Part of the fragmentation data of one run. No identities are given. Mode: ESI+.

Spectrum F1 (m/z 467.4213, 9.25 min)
95.0908|45, 150.0885|34, 153.1257|34, 216.0622|33, 244.2693|40, 266.2894|33, 322.3527|100, 326.3072|83, 327.3097|51, 368.3456|41, 369.3698|42, 371.2890|34, 425.3722|81, 434.3954|36

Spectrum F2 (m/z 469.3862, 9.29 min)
113.0973|10, 149.0185|10, 163.1526|10, 195.1702|8, 231.7519|10, 240.2837|14, 242.2808|9, 244.1320|12, 261.1623|9, 366.3484|11, 415.3801|10, 454.4441|10, 466.5408|9, 469.3841|100

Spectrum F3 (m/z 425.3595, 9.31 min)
97.1043|11, 101.0633|13, 137.1333|12, 157.1836|14, 174.0694|16, 179.0879|14, 184.0771|13, 185.0663|12, 297.3297|10, 350.6818|13, 391.3585|10, 421.4634|12, 423.3263|15, 425.3581|100

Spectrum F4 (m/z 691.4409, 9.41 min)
184.0730|100, 185.0777|10, 223.1051|13, 265.1813|12, 269.1078|11, 270.1112|10, 370.2104|11, 447.4686|11, 549.4975|10, 551.5019|12, 579.5114|10, 631.4114|15, 688.4750|12, 691.4352|25

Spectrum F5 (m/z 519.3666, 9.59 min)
47.9633|9, 175.0441|9, 224.0174|9, 260.1734|14, 283.3164|8, 325.1567|8, 407.2381|51, 408.2371|12, 463.3131|9, 471.4153|9, 504.5121|9, 516.3626|9, 517.3992|9, 519.3642|100

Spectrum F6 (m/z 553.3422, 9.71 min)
202.7747|4, 217.0835|4, 261.1184|4, 264.2666|5, 421.2390|4, 441.2188|15, 442.2169|7, 475.4681|4, 492.5554|5, 493.5682|5, 497.2799|100, 498.2838|32, 499.2851|9, 550.6347|4

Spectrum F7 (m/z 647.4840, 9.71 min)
124.0847|15, 264.2723|32, 279.2294|15, 313.2670|14, 335.2231|35, 336.2173|23, 338.2782|14, 449.1520|15, 537.4391|15, 543.3722|14, 554.6571|14, 644.5994|45, 645.5970|28, 647.4817|100

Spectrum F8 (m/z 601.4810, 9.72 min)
147.0529|14, 147.9364|13, 214.9916|10, 235.1209|13, 241.1266|18, 289.2086|11, 319.2564|11, 321.2405|43, 322.2421|18, 377.2809|12, 525.1740|11, 586.6245|11, 599.4762|21, 601.4786|100

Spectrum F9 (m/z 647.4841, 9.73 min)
107.0895|10, 207.0681|9, 214.1585|9, 321.1971|9, 335.2224|18, 336.2229|12, 337.2856|10, 338.2846|9, 376.4083|11, 507.5088|9, 644.5960|35, 645.4636|9, 645.6011|17, 647.4853|100

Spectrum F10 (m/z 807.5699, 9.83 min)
133.0910|6, 163.1457|7, 166.0862|6, 180.2153|6, 184.0735|100, 185.0786|12, 197.1866|5, 373.2339|5, 421.2644|6, 466.5231|6, 547.4107|5, 624.5190|6, 739.5776|7, 747.4975|8

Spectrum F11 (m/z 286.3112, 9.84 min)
95.0916|11, 98.9840|11, 118.0681|11, 130.0669|17, 146.0648|19, 174.0568|16, 175.0629|100, 176.0703|28, 186.0560|49, 189.0737|11, 199.0667|12, 210.0839|13, 226.0838|12, 284.1634|18

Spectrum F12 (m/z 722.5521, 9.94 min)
125.0003|19, 184.0739|100, 245.1050|12, 257.0635|12, 266.2591|12, 276.1643|14, 335.2216|14, 443.4684|13, 466.5283|49, 467.5382|18, 468.5450|15, 620.9698|13, 682.0237|12, 722.5486|92

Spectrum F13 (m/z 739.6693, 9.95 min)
164.0061|5, 184.0760|6, 258.1468|9, 260.1635|100, 261.1668|24, 262.1787|5, 262.2717|4, 265.1704|4, 373.9394|4, 466.5302|10, 467.5396|5, 480.5132|4, 674.6183|4, 683.4966|6

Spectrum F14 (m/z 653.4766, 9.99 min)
121.1027|24, 133.1066|16, 172.0800|21, 252.2684|14, 264.2699|100, 286.3267|15, 317.2053|19, 337.2740|17, 429.4022|15, 466.5706|16, 467.5378|14, 600.4918|17, 651.5075|14, 653.4803|44

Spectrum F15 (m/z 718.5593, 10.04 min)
109.1148|10, 124.9562|9, 125.0829|10, 136.0624|10, 171.1214|10, 184.0736|100, 185.0772|21, 214.1614|10, 466.5351|24, 480.5204|12, 538.5120|11, 539.5231|9, 575.5043|28, 576.5018|9

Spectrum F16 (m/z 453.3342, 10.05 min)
106.0838|13, 109.0988|24, 120.0001|15, 121.1066|16, 153.0911|13, 187.0372|100, 189.0461|15, 198.0915|14, 198.9934|17, 205.0450|21, 279.2685|15, 290.2973|15, 348.3330|17, 362.3801|13

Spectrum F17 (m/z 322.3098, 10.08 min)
97.0512|8, 98.0584|9, 110.0596|33, 121.0998|13, 157.0736|10, 161.0975|11, 172.1260|11, 175.0645|10, 229.1357|9, 250.1126|10, 252.1254|12, 275.2006|10, 283.1045|11, 322.3094|100

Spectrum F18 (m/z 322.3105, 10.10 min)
97.0553|8, 109.0648|8, 125.0627|10, 128.0613|8, 149.1012|8, 152.1075|11, 159.0957|10, 159.1158|8, 166.1625|8, 198.9989|8, 223.0895|10, 250.2103|8, 278.1402|9, 322.3096|100

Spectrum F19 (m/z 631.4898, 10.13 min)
166.0860|18, 171.8008|20, 264.2600|35, 283.2928|17, 299.2974|17, 313.2952|20, 317.2127|16, 350.1688|18, 532.1111|19, 546.2622|17, 620.0064|18, 629.4651|53, 629.5883|19, 631.4883|100

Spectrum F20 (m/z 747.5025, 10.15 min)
124.0869|17, 184.0752|83, 216.9517|19, 237.1644|16, 249.1464|14, 269.1022|31, 466.5299|23, 481.5774|12, 603.5437|26, 604.5336|28, 687.4808|26, 744.5503|24, 745.5496|14, 747.5037|100

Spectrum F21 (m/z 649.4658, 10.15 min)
169.1253|22, 213.0774|29, 247.2424|22, 262.2517|40, 264.2725|100, 265.2741|52, 292.2277|37, 335.2574|23, 339.2920|21, 340.2972|24, 630.5187|54, 631.5176|21, 647.4532|43, 649.4602|72

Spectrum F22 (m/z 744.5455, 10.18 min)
124.0865|29, 184.0762|46, 251.0907|21, 260.1667|16, 261.1670|24, 269.1017|100, 270.1082|28, 272.1075|12, 381.2359|14, 382.2289|22, 603.5331|45, 741.5520|12, 742.5248|20, 744.5381|47

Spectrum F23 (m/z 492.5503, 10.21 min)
111.1173|26, 121.0654|29, 164.9201|23, 226.2595|24, 256.2649|41, 279.1664|25, 296.3400|24, 413.4031|23, 447.2751|27, 464.4541|25, 472.4303|23, 490.2133|24, 490.5235|41, 492.5528|100

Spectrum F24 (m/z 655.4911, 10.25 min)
126.1054|7, 151.0716|13, 179.0729|11, 197.0796|7, 207.0659|18, 225.0758|100, 226.0819|25, 243.0879|22, 260.1662|33, 261.1743|12, 262.1020|7, 317.2087|11, 355.2096|8, 655.4908|22

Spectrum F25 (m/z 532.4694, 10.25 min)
121.0893|13, 151.0984|13, 161.0224|14, 175.0623|14, 177.0908|12, 233.2287|15, 251.1362|13, 260.1665|13, 314.1472|13, 498.2643|13, 529.4602|15, 529.5547|19, 530.5208|16, 532.4721|100

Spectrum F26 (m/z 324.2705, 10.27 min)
99.0200|6, 100.0178|6, 112.0194|7, 113.0193|7, 114.0189|6, 123.8763|6, 154.0667|8, 171.0926|7, 178.0918|6, 187.0564|6, 242.0652|6, 246.0930|6, 264.1200|7, 324.2713|100

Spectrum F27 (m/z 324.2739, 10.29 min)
98.0036|8, 106.0758|9, 110.0762|9, 112.0260|11, 124.0912|8, 153.1553|10, 231.9312|7, 267.1559|8, 276.2742|7, 285.1157|9, 292.3130|7, 305.2239|7, 312.9926|9, 324.2713|100

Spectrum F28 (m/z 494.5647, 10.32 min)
136.1181|9, 149.1327|8, 225.1313|12, 240.2645|13, 243.2050|9, 254.2886|16, 268.2959|9, 282.3147|9, 357.2266|9, 375.4065|8, 422.3990|11, 446.4721|10, 492.5480|33, 494.5614|100

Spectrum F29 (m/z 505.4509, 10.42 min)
95.0894|45, 100.0745|34, 112.0619|34, 120.0806|35, 133.0876|45, 190.0998|39, 242.2816|36, 284.2953|39, 299.7714|35, 460.1830|39, 490.5352|40, 502.4590|49, 503.3966|64, 503.4610|100

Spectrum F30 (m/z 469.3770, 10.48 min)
107.1077|17, 113.0614|10, 144.1097|10, 153.1303|11, 263.2804|13, 274.1861|11, 287.1730|53, 288.1769|13, 298.3447|11, 411.2744|13, 466.5319|80, 467.4215|13, 467.5359|100, 469.3748|25

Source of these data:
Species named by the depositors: Pseudomonas aeruginosa group
Instrument: maXis
Health: cystic fibrosis
Setting: pH 7
Material: sputum culture in artificial CF medium
Dataset: WinCF pH Experiments
Tags: cystic fibrosis
Accession: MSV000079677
